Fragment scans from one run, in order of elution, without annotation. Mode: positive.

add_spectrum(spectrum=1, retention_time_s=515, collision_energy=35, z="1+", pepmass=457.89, peak_list={158.94: 100, 248.23: 4, 299.99: 12, 321.94: 26, 329.28: 6, 342.93: 13, 343.95: 44, 345.45: 6, 363.14: 9, 364.04: 14, 381.81: 5, 385.52: 4, 397.16: 10, 402.44: 5, 413.88: 6, 436.84: 4, 439.16: 16, 440.07: 37, 440.96: 9})

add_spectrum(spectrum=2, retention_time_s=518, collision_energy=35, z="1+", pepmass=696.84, peak_list={560.86: 100, 582.90: 6, 678.42: 5})

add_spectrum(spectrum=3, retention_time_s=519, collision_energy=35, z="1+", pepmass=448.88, peak_list={159.05: 11, 281.05: 12, 313.24: 9, 334.05: 8, 335.08: 9, 343.35: 12, 344.16: 9, 354.30: 5, 355.06: 8, 385.60: 6, 404.16: 4, 431.13: 56, 432.08: 100, 433.34: 23})

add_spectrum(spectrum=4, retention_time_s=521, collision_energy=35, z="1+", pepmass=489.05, peak_list={401.07: 100, 470.96: 4})

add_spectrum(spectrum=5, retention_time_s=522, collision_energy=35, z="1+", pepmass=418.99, peak_list={304.93: 7, 325.09: 26, 328.07: 6, 329.07: 17, 330.04: 35, 331.06: 13, 346.96: 8, 347.90: 9, 401.02: 100, 402.10: 13, 403.08: 34})

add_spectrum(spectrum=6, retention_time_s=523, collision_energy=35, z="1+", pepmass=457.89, peak_list={155.99: 11, 158.95: 99, 163.19: 12, 279.30: 12, 281.31: 10, 299.98: 27, 307.24: 5, 320.98: 25, 322.01: 78, 328.93: 12, 343.32: 27, 344.02: 82, 361.41: 11, 362.95: 69, 364.02: 26, 366.08: 6, 367.35: 12, 368.33: 18, 371.94: 5, 380.19: 7, 400.95: 10, 411.13: 6, 413.95: 9, 421.00: 20, 439.16: 30, 440.16: 36, 440.90: 100, 443.35: 7})

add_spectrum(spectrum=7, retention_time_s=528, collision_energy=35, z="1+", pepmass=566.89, peak_list={301.34: 5, 430.31: 17, 431.03: 100, 435.42: 8, 452.09: 9, 453.05: 39, 469.53: 4, 478.24: 6, 479.28: 7, 504.36: 6, 548.29: 18, 549.31: 6, 550.29: 5})

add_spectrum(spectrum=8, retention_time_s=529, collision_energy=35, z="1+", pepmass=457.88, peak_list={155.12: 6, 159.00: 72, 252.23: 6, 253.28: 6, 278.84: 9, 291.36: 13, 299.93: 6, 301.07: 6, 313.13: 7, 321.37: 24, 322.14: 26, 332.21: 8, 342.90: 17, 344.03: 100, 356.18: 14, 362.89: 9, 364.12: 27, 376.12: 8, 383.41: 6, 384.41: 9, 421.34: 7, 422.10: 11, 424.32: 17, 430.20: 9, 438.23: 27, 439.10: 20, 440.09: 29, 441.02: 18})

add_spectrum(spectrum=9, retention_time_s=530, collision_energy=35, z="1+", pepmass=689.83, peak_list={318.14: 16, 463.93: 21, 487.47: 15, 488.54: 21, 504.01: 33, 510.03: 11, 535.98: 14, 554.15: 46, 558.58: 7, 559.92: 11, 563.26: 9, 567.23: 18, 575.89: 25, 577.06: 67, 579.22: 27, 595.04: 11, 596.30: 100, 597.06: 53, 614.34: 11, 630.42: 8, 631.39: 23, 645.30: 23, 646.97: 30, 649.19: 23, 656.10: 11, 658.71: 9, 672.97: 11, 673.75: 13})

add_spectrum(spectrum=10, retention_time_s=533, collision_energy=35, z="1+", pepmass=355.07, peak_list={267.01: 100, 284.94: 18, 339.09: 4})

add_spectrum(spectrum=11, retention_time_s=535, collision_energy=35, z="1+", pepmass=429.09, peak_list={318.98: 6, 341.03: 100, 358.53: 12})

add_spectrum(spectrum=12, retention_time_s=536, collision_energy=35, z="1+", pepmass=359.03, peak_list={268.07: 7, 269.11: 20, 270.05: 31, 271.12: 9, 287.04: 4, 327.13: 12, 341.04: 100, 342.96: 4, 358.74: 5})

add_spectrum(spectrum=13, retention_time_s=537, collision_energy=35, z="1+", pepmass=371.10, peak_list={355.10: 100})

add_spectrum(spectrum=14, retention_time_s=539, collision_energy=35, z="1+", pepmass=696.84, peak_list={561.01: 100, 582.88: 6, 679.54: 10})

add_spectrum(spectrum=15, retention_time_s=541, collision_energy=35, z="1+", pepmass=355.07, peak_list={267.01: 100, 285.06: 16, 339.13: 5})

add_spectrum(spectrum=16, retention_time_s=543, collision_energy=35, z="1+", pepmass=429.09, peak_list={318.90: 6, 341.07: 100, 358.17: 6, 358.82: 7})

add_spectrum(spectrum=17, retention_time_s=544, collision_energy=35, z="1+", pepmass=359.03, peak_list={268.10: 7, 269.23: 26, 270.06: 31, 271.05: 10, 287.89: 4, 327.12: 8, 341.03: 100})

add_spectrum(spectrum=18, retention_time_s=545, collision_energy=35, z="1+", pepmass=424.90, peak_list={159.02: 100, 310.43: 5, 311.19: 7, 331.02: 8, 406.09: 5, 407.19: 14, 408.30: 6})

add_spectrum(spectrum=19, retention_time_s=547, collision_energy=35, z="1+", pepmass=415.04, peak_list={327.07: 100, 344.94: 9})

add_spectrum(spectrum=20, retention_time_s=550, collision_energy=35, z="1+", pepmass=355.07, peak_list={267.06: 100, 284.95: 17, 339.22: 5})

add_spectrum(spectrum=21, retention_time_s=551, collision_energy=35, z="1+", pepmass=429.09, peak_list={318.96: 6, 341.12: 100, 358.54: 11})

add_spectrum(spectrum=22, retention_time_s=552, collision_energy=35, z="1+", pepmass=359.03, peak_list={268.12: 10, 269.13: 17, 270.06: 30, 271.09: 11, 287.83: 5, 327.06: 12, 341.11: 100, 343.08: 4})

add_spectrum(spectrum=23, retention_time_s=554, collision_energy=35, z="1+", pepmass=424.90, peak_list={158.96: 100, 311.20: 5, 331.03: 10, 365.46: 5, 407.06: 19, 408.13: 9})

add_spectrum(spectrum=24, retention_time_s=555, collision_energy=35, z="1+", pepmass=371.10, peak_list={129.05: 4, 355.11: 100})

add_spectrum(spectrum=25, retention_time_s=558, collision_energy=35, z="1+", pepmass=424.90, peak_list={158.95: 100, 311.04: 6, 331.11: 9, 406.11: 9, 407.15: 25, 408.30: 7})

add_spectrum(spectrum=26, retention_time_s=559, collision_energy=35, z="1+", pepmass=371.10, peak_list={355.11: 100})

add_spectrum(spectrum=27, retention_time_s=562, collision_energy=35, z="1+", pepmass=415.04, peak_list={326.98: 100, 344.86: 10, 399.10: 4})

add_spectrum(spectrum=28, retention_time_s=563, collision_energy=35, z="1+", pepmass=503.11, peak_list={221.09: 7, 281.16: 100, 298.81: 5, 341.05: 9, 415.06: 21})

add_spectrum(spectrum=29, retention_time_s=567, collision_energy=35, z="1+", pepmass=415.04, peak_list={326.93: 100, 344.88: 11})

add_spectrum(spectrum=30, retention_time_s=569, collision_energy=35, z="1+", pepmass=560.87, peak_list={158.89: 39, 314.09: 14, 336.97: 19, 346.26: 7, 424.28: 31, 425.01: 90, 431.62: 9, 436.31: 6, 439.93: 6, 446.17: 24, 447.07: 100, 447.82: 9, 461.21: 6, 464.56: 12, 465.83: 9, 466.95: 64, 474.80: 9, 496.55: 10, 497.19: 10, 499.74: 9, 500.53: 6, 519.88: 5, 523.03: 6, 529.03: 6, 536.56: 8, 537.39: 14, 542.56: 85, 543.47: 23})

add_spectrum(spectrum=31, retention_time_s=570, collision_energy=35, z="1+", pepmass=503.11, peak_list={221.09: 5, 281.02: 100, 298.47: 6, 341.09: 10, 415.12: 27})

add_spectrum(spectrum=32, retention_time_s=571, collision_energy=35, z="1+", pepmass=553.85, peak_list={274.69: 5, 289.01: 13, 331.22: 5, 335.27: 9, 398.31: 8, 420.17: 21, 424.95: 100, 440.40: 23, 441.30: 54, 442.11: 41, 454.24: 5, 460.20: 5, 461.26: 8, 462.16: 20, 466.28: 4, 475.32: 8, 493.45: 6, 495.28: 7, 514.57: 4, 519.56: 7, 524.03: 15, 524.79: 4, 535.10: 11, 537.31: 36, 538.27: 14, 539.41: 6, 546.91: 6})

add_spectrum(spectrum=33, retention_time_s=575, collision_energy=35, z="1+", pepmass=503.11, peak_list={221.15: 8, 281.08: 100, 298.77: 9, 341.07: 10, 415.17: 22})

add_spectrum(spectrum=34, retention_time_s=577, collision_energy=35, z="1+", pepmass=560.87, peak_list={159.08: 31, 245.40: 9, 318.11: 9, 334.10: 8, 424.57: 19, 425.20: 36, 441.98: 17, 445.05: 10, 446.31: 44, 447.01: 59, 447.75: 6, 449.07: 5, 466.15: 15, 466.96: 100, 473.23: 6, 483.63: 21, 485.09: 7, 497.38: 18, 500.31: 5, 504.17: 6, 514.93: 18, 517.24: 8, 522.66: 8, 524.31: 16, 526.24: 6, 528.86: 9, 541.97: 28, 543.14: 45})

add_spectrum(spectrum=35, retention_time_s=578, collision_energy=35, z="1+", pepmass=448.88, peak_list={158.86: 6, 280.98: 14, 316.02: 4, 317.38: 5, 334.93: 23, 336.20: 5, 342.99: 13, 343.94: 9, 344.92: 5, 352.62: 8, 353.34: 5, 354.73: 6, 407.04: 4, 416.81: 13, 430.16: 29, 431.17: 22, 432.18: 100, 433.26: 13})

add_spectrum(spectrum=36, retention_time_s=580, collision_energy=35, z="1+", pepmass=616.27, peak_list={276.12: 10, 313.36: 4, 341.05: 5, 346.27: 6, 363.18: 6, 372.58: 6, 373.48: 19, 390.29: 100, 397.26: 4, 442.26: 19, 487.37: 8, 502.12: 12, 518.82: 6, 520.17: 5, 537.39: 5, 538.58: 6, 554.01: 6, 556.48: 5, 565.45: 5, 572.36: 10, 580.05: 4, 598.25: 32, 599.43: 19, 607.15: 6})

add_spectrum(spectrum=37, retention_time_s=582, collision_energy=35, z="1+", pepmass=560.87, peak_list={158.92: 62, 275.14: 7, 290.11: 5, 372.19: 5, 380.68: 4, 401.02: 7, 416.72: 9, 424.87: 64, 446.05: 28, 447.12: 100, 461.15: 8, 465.92: 6, 467.05: 44, 468.48: 4, 482.42: 9, 499.74: 8, 515.90: 6, 517.23: 18, 519.72: 7, 529.01: 8, 541.30: 14, 542.51: 53, 543.51: 28, 550.98: 13})

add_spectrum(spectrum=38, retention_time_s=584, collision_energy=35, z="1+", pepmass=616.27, peak_list={198.92: 4, 259.15: 6, 322.96: 5, 341.11: 9, 346.36: 5, 355.20: 7, 372.42: 5, 373.41: 16, 390.38: 100, 396.22: 9, 406.06: 12, 407.15: 6, 424.26: 9, 442.36: 10, 480.73: 7, 501.88: 9, 520.36: 5, 521.75: 6, 538.56: 7, 539.56: 4, 554.48: 6, 564.51: 6, 572.45: 9, 580.22: 8, 582.34: 5, 597.33: 6, 598.44: 48, 599.55: 16})

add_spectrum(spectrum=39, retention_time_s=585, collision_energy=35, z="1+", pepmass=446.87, peak_list={158.95: 11, 281.02: 8, 317.44: 10, 334.00: 13, 335.08: 37, 344.10: 12, 355.15: 7, 401.07: 4, 430.36: 19, 431.20: 24, 432.14: 100, 433.15: 15})

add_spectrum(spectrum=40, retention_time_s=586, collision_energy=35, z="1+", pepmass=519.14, peak_list={281.09: 100, 297.76: 6, 298.85: 10, 354.87: 6, 404.55: 13, 405.17: 7, 415.01: 7, 474.82: 4, 478.17: 8, 500.78: 16, 501.96: 13, 503.06: 60})

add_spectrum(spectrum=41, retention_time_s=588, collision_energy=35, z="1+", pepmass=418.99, peak_list={283.06: 5, 305.02: 8, 325.00: 41, 328.00: 9, 328.98: 25, 330.03: 45, 331.06: 11, 342.64: 8, 400.97: 100, 401.89: 7, 402.92: 33})

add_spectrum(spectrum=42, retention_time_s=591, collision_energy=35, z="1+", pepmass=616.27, peak_list={215.93: 11, 269.37: 5, 276.11: 9, 313.23: 4, 341.18: 14, 346.41: 13, 351.01: 5, 372.67: 7, 373.38: 23, 390.24: 100, 395.76: 6, 424.01: 12, 441.04: 5, 442.15: 25, 488.30: 7, 501.03: 6, 501.93: 13, 519.58: 6, 521.93: 7, 538.82: 7, 554.44: 6, 563.61: 5, 564.54: 9, 572.05: 6, 581.35: 5, 597.58: 7, 598.64: 28, 599.40: 14})

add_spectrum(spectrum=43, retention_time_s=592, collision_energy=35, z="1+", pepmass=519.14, peak_list={221.12: 7, 281.20: 100, 298.69: 9, 404.94: 14, 414.90: 12, 422.36: 5, 425.00: 9, 489.39: 5, 501.08: 23, 502.19: 7, 503.06: 52})

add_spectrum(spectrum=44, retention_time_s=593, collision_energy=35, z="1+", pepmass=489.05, peak_list={401.06: 100, 470.86: 6})

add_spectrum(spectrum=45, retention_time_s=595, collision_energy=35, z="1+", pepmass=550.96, peak_list={229.10: 7, 261.34: 9, 269.31: 9, 302.35: 8, 303.03: 8, 305.97: 30, 322.46: 29, 323.60: 7, 341.17: 8, 352.62: 5, 401.26: 6, 414.26: 5, 415.13: 38, 431.47: 10, 434.00: 14, 436.95: 39, 440.25: 7, 457.25: 9, 461.03: 56, 462.03: 100, 462.99: 31, 488.02: 28, 491.33: 11, 509.97: 6, 515.83: 8, 517.26: 6, 533.01: 57, 541.80: 6})

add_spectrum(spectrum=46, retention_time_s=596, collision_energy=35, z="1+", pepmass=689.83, peak_list={263.05: 6, 388.39: 6, 425.01: 8, 430.35: 7, 489.18: 31, 509.76: 13, 550.51: 14, 553.75: 71, 554.75: 21, 555.41: 14, 556.33: 13, 571.86: 29, 572.55: 5, 576.56: 84, 577.35: 27, 597.11: 100, 598.15: 29, 599.65: 12, 603.49: 63, 614.48: 10, 647.38: 17, 656.52: 14, 660.40: 5, 661.80: 8, 672.10: 26, 673.09: 77})

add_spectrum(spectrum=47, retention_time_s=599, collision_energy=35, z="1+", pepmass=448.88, peak_list={280.77: 5, 291.20: 7, 334.19: 16, 334.97: 33, 343.21: 5, 344.22: 14, 345.29: 5, 354.99: 8, 430.34: 15, 431.33: 27, 432.10: 100, 433.19: 23})

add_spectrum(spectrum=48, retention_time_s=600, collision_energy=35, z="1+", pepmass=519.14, peak_list={281.11: 100, 298.71: 7, 390.08: 4, 404.88: 10, 424.82: 10, 501.14: 11, 502.01: 11, 503.01: 58})

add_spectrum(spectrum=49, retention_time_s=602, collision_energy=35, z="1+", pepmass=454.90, peak_list={221.08: 4, 240.31: 6, 257.41: 5, 317.89: 12, 319.14: 16, 323.57: 5, 338.20: 6, 340.12: 13, 340.97: 22, 342.39: 8, 343.03: 4, 358.92: 7, 361.07: 46, 378.76: 10, 379.76: 5, 393.36: 6, 394.39: 4, 397.03: 6, 411.11: 6, 418.97: 43, 420.56: 8, 425.00: 8, 433.72: 7, 435.90: 68, 436.79: 100, 437.80: 7, 438.90: 8, 444.15: 7})

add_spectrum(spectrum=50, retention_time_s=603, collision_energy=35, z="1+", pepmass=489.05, peak_list={401.16: 100, 470.99: 5})

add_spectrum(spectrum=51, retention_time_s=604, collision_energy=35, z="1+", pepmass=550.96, peak_list={247.28: 14, 305.98: 28, 307.05: 10, 322.41: 28, 371.06: 8, 375.12: 14, 399.05: 11, 401.50: 10, 414.05: 10, 415.02: 35, 435.25: 10, 437.16: 14, 438.05: 9, 453.72: 18, 455.06: 13, 456.87: 47, 461.08: 42, 461.96: 100, 463.13: 52, 474.42: 9, 478.22: 16, 479.68: 11, 486.49: 8, 490.13: 9, 506.44: 8, 509.51: 10, 512.72: 9, 532.52: 69})

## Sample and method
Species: Homo sapiens
Mass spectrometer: Thermo LTQ XL
Material: sweat
Method: gel loaded with 2ug_Protein
Fraction: gel slice J
Treatment: exercise on treadmill
This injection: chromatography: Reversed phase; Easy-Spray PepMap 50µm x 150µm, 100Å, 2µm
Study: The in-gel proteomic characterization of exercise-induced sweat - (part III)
